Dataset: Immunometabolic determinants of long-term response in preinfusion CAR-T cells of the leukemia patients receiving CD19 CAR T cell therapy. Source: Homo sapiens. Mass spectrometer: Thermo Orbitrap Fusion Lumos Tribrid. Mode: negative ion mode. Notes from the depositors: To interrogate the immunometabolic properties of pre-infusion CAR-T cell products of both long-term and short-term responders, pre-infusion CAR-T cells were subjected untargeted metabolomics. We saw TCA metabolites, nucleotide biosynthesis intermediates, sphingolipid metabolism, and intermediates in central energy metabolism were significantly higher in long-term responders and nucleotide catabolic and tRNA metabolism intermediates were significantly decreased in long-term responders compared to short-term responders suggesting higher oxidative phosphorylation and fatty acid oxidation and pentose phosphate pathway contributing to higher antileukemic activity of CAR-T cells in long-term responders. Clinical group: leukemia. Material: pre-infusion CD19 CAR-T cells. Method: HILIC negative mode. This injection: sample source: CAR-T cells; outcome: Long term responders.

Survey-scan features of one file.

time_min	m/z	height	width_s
1.06	233.155	1.3e5	16
1.06	176.875	7.8e4	4
1.06	199.882	3.3e4	2
1.07	151.071	1.2e5	16
1.07	228.980	7.3e4	17
1.07	131.071	6.5e4	16
1.08	111.020	3.0e5	21
1.08	687.545	6.9e4	7
1.08	145.087	5.2e4	13
1.08	124.040	4.0e4	16
1.08	127.004	3.7e4	13
1.08	157.062	2.9e4	16
1.08	271.962	2.6e4	3
1.09	95.025	1.9e5	24
1.09	154.099	1.4e5	11
1.09	116.035	1.0e5	17
1.09	268.963	8.2e4	11
1.09	112.004	7.8e4	21
1.09	348.974	6.8e4	6
1.09	153.869	5.9e4	8
1.09	124.004	5.8e4	17
1.09	110.025	4.5e4	13
1.09	116.043	3.7e4	15
1.09	759.567	2.9e4	4
1.09	110.036	2.9e4	13
1.09	123.056	2.7e4	4
1.10	199.036	4.1e4	13
1.10	155.866	3.8e4	7
1.11	142.944	1.5e5	12
1.11	99.009	1.4e5	18
1.11	135.895	4.9e4	42
1.11	74.025	3.2e4	7
1.11	688.549	3.0e4	4
1.11	327.190	2.8e4	4
1.11	733.551	2.7e4	7
1.12	143.071	2.2e5	11
1.12	120.057	8.9e4	14
1.12	100.004	2.9e5	18
1.12	92.975	2.7e5	17
1.12	200.860	5.3e4	9
1.12	99.020	5.2e4	24
1.12	231.088	3.0e4	12
1.13	145.051	1.1e5	19
1.13	265.947	6.8e4	10
1.13	153.031	5.6e4	17
1.13	82.030	5.5e4	17
1.13	460.764	4.7e4	11
1.13	139.040	3.9e4	16
1.13	156.991	3.3e4	13
1.13	105.038	3.2e4	9
1.13	215.103	2.9e4	10
1.13	207.115	2.7e4	7
1.14	116.934	1.9e5	4
1.14	103.040	8.6e4	18
1.14	113.926	8.5e4	11
1.14	162.042	4.2e4	16
1.14	432.760	3.9e4	10
1.14	473.772	2.8e4	9
1.15	263.950	2.0e5	11
1.15	114.020	1.7e5	261
1.15	289.087	1.1e5	4
1.15	197.093	7.9e4	12
1.15	242.103	6.5e4	13
1.15	140.035	4.3e4	15
1.15	288.975	3.9e4	18
1.15	268.130	3.3e4	9
1.16	244.976	1.5e5	11
1.16	102.932	1.0e5	10
1.16	115.015	6.0e4	21
1.16	133.051	5.0e4	13
1.16	224.093	3.6e4	13
1.16	82.041	3.4e4	9
1.16	204.972	3.4e4	11
1.16	165.056	3.2e4	9
1.16	163.025	3.1e4	13
1.16	173.004	2.9e4	10
1.16	137.027	2.8e4	11
1.17	131.944	2.5e5	11
1.17	98.939	1.5e5	11
1.17	241.072	9.8e4	6
1.17	239.032	7.6e4	11
1.17	287.975	7.0e4	12
1.17	212.911	6.1e4	7
1.17	143.036	6.1e4	14
1.17	139.015	6.0e4	20
1.17	249.078	5.4e4	6
1.17	144.067	5.0e4	13
1.17	138.940	4.9e4	5
1.17	497.167	4.7e4	6
1.17	214.967	4.7e4	8
1.17	72.009	3.4e4	19
1.17	447.134	3.0e4	4
1.17	275.036	2.7e4	8
1.17	152.986	2.6e4	10
1.18	116.934	2.6e5	2
1.18	287.979	1.0e5	8
1.18	160.936	9.2e4	16
1.18	137.036	7.4e4	18
1.18	88.015	5.4e4	6
1.18	323.961	5.2e4	7
1.18	172.062	4.4e4	12
1.18	461.265	4.3e4	5
1.18	187.061	3.7e4	12
1.18	157.026	3.2e4	15
1.18	142.020	3.1e4	11
1.18	295.085	3.1e4	10
1.18	209.094	3.1e4	4
1.18	93.035	2.9e4	12
1.19	116.921	1.7e5	11
1.19	128.950	1.2e5	10
1.19	201.684	1.1e5	5
1.19	76.970	8.2e4	15
1.19	141.031	7.7e4	17
1.19	96.970	6.4e4	13
1.19	120.017	6.2e4	11
1.19	185.028	5.7e4	22
1.19	210.999	4.8e4	196
1.19	87.020	4.7e4	20
1.19	125.036	3.9e4	16
1.19	89.021	3.8e4	12
1.19	181.992	3.5e4	9
1.19	127.051	2.9e4	15
1.20	263.940	3.1e5	9
1.20	133.924	6.9e4	12
1.20	118.030	6.8e4	11
1.20	156.001	6.7e4	12
1.20	108.996	5.8e4	10
1.20	186.974	4.5e4	7
1.20	78.959	3.7e4	15
1.20	310.141	2.9e4	8
1.20	258.958	2.7e4	9
1.20	114.934	2.2e5	116
1.20	169.017	2.2e5	10
1.20	139.938	2.1e5	24
1.20	255.088	1.8e5	5
1.20	288.009	8.6e4	12
1.20	432.258	7.4e4	9
1.20	173.045	6.3e4	11
1.20	234.922	6.2e4	8
1.20	257.947	5.2e4	13
1.20	246.940	4.9e4	6
1.20	257.961	4.3e4	9
1.20	80.974	4.1e4	17
1.20	269.103	3.3e4	10
1.20	139.007	3.3e4	9
1.20	270.977	3.0e4	4
1.20	461.763	3.0e4	7
1.21	196.995	3.0e5	9
1.21	116.025	1.5e5	90
1.21	221.031	9.2e4	8
1.21	133.992	9.1e4	11
1.21	233.924	9.1e4	9
1.21	96.960	8.0e4	15
1.21	202.472	7.7e4	6
1.21	310.902	5.8e4	7
1.21	100.937	5.5e4	3
1.21	262.096	5.3e4	4
1.21	280.997	4.8e4	7
1.21	316.982	3.9e4	7
1.21	297.134	3.7e4	11
1.21	139.999	3.3e4	78
1.21	174.955	2.8e4	9
1.22	256.961	3.1e5	8
1.22	123.902	2.0e5	24
1.22	127.040	9.4e4	22
1.22	292.891	8.8e4	8
1.22	292.946	7.0e4	10
1.22	173.958	4.9e4	10
1.23	72.993	3.0e5	23
1.23	257.939	4.5e4	16
1.24	202.045	5.2e4	5
1.24	183.005	4.4e4	164
1.24	200.011	2.7e4	9
1.25	124.991	2.7e5	6
1.25	113.994	5.9e4	9
1.25	178.292	4.0e4	3
1.26	116.010	1.1e5	11
1.26	202.048	3.9e4	4
1.26	132.900	2.8e4	31
1.30	202.090	2.7e5	4
1.32	202.054	5.5e4	3
1.33	93.009	2.1e5	6
1.33	160.911	1.3e5	127
1.34	72.993	2.8e5	50
1.34	158.912	1.4e5	145
1.34	79.957	3.6e4	23
1.35	134.895	3.1e5	5
1.35	115.004	2.2e5	15
1.35	199.008	1.8e5	18
1.36	113.994	6.8e4	3
1.37	88.015	3.4e4	10
1.38	213.056	1.3e5	3
1.40	112.989	1.6e5	3
1.40	158.946	3.4e4	3
1.40	153.982	2.6e4	16
1.41	113.994	7.4e4	3
1.41	180.034	5.6e4	17
1.42	176.924	2.7e4	15
1.43	113.989	1.4e5	3
1.44	113.994	8.8e4	5
1.44	159.919	5.5e4	21
1.45	356.171	7.9e4	3
1.46	136.892	1.7e5	39
1.46	236.105	1.5e5	3
1.46	245.984	9.2e4	172
1.46	112.981	5.9e4	3
1.46	287.975	5.2e4	6
1.46	205.086	4.4e4	8
1.46	302.055	4.2e4	41
1.46	94.981	2.0e5	4
1.46	497.168	2.8e4	31
1.47	121.030	2.7e5	10
1.47	202.064	2.3e5	6
1.47	160.938	4.5e4	13
1.47	202.045	4.0e4	5
1.48	115.004	2.5e5	8
1.48	141.017	2.3e5	8
1.48	202.058	7.2e4	6
1.48	201.907	6.7e4	27
1.49	124.984	2.1e5	15
1.49	112.999	2.0e5	3
1.49	116.934	2.0e5	2
1.49	425.124	4.8e4	40
1.49	131.035	4.0e4	16
1.49	231.943	2.7e4	17
1.50	243.899	1.0e5	10
1.50	214.880	8.2e4	18
1.51	162.940	5.8e4	25
1.51	398.124	5.3e4	20
1.52	94.981	1.7e5	4
1.52	162.914	1.1e5	21
1.52	293.943	9.1e4	13
1.53	241.899	2.2e5	10
1.53	118.005	6.8e4	135
1.53	245.895	4.9e4	11
1.53	296.918	4.3e4	7
1.53	195.906	2.6e4	11
1.54	83.025	2.4e5	14
1.54	112.983	5.4e4	10
1.54	158.945	4.3e4	9
1.55	202.047	6.6e4	9
1.55	202.109	5.4e4	4
1.55	135.950	3.8e4	5
1.55	71.014	3.1e4	36
1.56	121.029	2.5e5	3
1.56	87.009	2.5e5	10
1.56	163.912	2.8e4	23
1.57	111.020	1.6e5	8
1.58	115.040	2.5e5	14
1.58	243.917	3.2e4	19
1.59	93.009	2.5e5	9
1.59	112.999	2.2e5	6
1.59	287.975	5.1e4	4
1.59	216.854	3.8e4	45
1.60	94.981	1.8e5	3
1.60	179.054	7.3e4	33
1.61	121.029	2.5e5	4
1.61	123.902	2.2e5	6
1.61	216.877	2.7e4	19
1.63	113.994	7.4e4	2
1.63	158.946	4.9e4	10
1.64	87.009	2.7e5	4
1.64	100.004	1.8e5	193
1.64	143.991	8.4e4	95
1.64	372.972	4.8e4	34
1.65	116.025	1.4e5	5
1.68	228.160	1.6e5	183
1.68	178.292	4.1e4	4
1.69	134.895	3.1e5	24
1.69	116.934	2.3e5	4
1.69	123.902	2.1e5	3
1.69	291.970	7.7e4	30
1.70	112.983	5.1e4	3
1.70	297.134	3.3e4	29
1.71	204.124	6.1e4	23
1.71	88.015	4.3e4	9
1.71	121.030	2.4e5	5
1.71	111.020	1.9e5	9
1.71	113.994	8.9e4	7
1.72	93.009	3.0e5	8
1.72	89.024	2.6e5	16
1.72	158.946	6.2e4	14
1.72	85.007	4.3e4	31
1.73	87.009	2.9e5	5
1.73	112.999	2.5e5	9
1.73	112.990	1.7e5	12
1.73	116.010	8.1e4	5
1.73	131.035	4.9e4	10
1.73	173.118	4.6e4	27
1.76	132.868	3.4e4	70
1.76	153.869	3.1e4	42
1.77	94.981	2.2e5	13
1.77	287.975	6.4e4	7
1.78	129.989	2.6e4	141
1.79	113.994	8.4e4	4
1.79	159.943	6.2e4	111
1.79	88.015	4.8e4	4
1.79	218.969	4.6e4	13
1.79	159.066	1.6e5	39
1.79	202.476	6.6e4	5
1.79	136.040	3.6e4	13
1.79	202.113	3.4e4	20
1.80	115.040	3.1e5	4
1.80	288.002	7.6e4	7
1.80	135.948	7.2e4	6
1.81	112.990	1.5e5	5
1.81	83.027	2.7e4	6
1.83	132.076	3.1e5	17
1.83	88.015	4.4e4	6
1.84	84.028	4.4e4	22
1.85	111.020	2.1e5	10
1.85	202.102	9.0e4	7
1.85	156.999	4.0e4	105
1.85	89.814	3.4e4	19
1.85	126.056	3.2e4	61
1.85	126.936	3.0e4	23
1.85	255.822	2.7e4	15
1.86	94.981	2.4e5	5
1.86	214.145	9.5e4	11
1.86	202.473	7.8e4	9
1.86	186.933	5.8e4	56
1.87	93.009	3.2e5	8
1.87	160.936	2.4e5	76
1.87	123.902	2.4e5	20
1.87	143.071	1.7e5	15
1.87	116.010	8.5e4	55
1.87	233.917	4.5e4	18
1.88	202.061	2.9e5	7
1.88	111.937	1.1e5	68
1.88	201.683	1.0e5	4
1.88	85.029	6.1e4	184
1.88	119.947	5.5e4	64
1.88	159.103	5.2e4	30
1.88	202.109	4.0e4	9
1.89	136.948	1.7e5	71
1.89	238.913	4.4e4	55
1.89	173.004	3.1e4	93
1.90	115.040	3.1e5	7
1.90	113.994	7.7e4	6
1.91	136.991	7.8e4	71
1.91	201.687	6.9e4	5
1.91	285.888	4.1e4	63
1.91	164.951	3.2e4	52
1.92	121.030	2.5e5	13
1.92	130.957	3.3e4	70
1.92	174.955	2.9e4	45
1.93	88.015	4.8e4	4
1.94	138.941	9.4e4	53
1.94	235.870	3.1e4	51
1.95	109.942	2.8e5	47
1.95	263.950	1.6e5	73
1.95	195.050	9.4e4	25
1.95	154.947	8.9e4	96
1.95	292.946	5.3e4	57
1.95	80.974	3.1e4	45
1.96	164.021	1.9e5	39
1.96	287.979	9.5e4	10
1.96	141.938	8.2e4	66
1.96	113.994	7.9e4	4
1.96	136.942	6.1e4	56
1.96	112.982	5.7e4	5
1.96	193.880	2.8e4	35
1.97	162.956	7.1e4	54
1.98	217.108	4.7e4	37
1.99	93.009	2.9e5	11
1.99	131.035	6.3e4	16
2.00	112.999	2.8e5	9
2.02	121.029	3.2e5	3
2.02	202.099	1.4e5	14
2.02	113.994	7.9e4	8
2.02	288.002	6.4e4	5
2.02	135.951	5.5e4	42
2.03	160.943	6.0e4	95
2.03	88.015	5.3e4	18
2.03	154.026	2.9e4	39
2.04	114.990	4.6e4	143
2.04	290.997	4.5e4	139
2.04	249.977	3.6e4	43
2.06	288.009	1.0e5	6
2.06	135.950	8.0e4	17
2.06	158.946	5.3e4	27
2.06	201.681	4.5e4	4
2.06	130.059	3.5e4	35
2.06	137.945	3.3e4	7
2.08	114.949	9.8e4	124
2.09	288.013	1.1e5	180
2.09	125.900	1.1e5	98
2.09	233.924	6.3e4	75
2.09	265.947	5.7e4	71
2.09	178.291	3.0e4	5
2.10	184.938	1.5e5	59
2.10	202.041	5.7e4	3
2.10	259.119	3.1e4	25
2.10	158.871	3.1e4	54
2.11	112.999	2.9e5	5
2.11	89.024	2.7e5	17
2.11	156.945	1.8e5	130
2.11	202.106	6.8e4	5
2.11	149.945	4.9e4	110
2.11	257.960	3.3e4	67
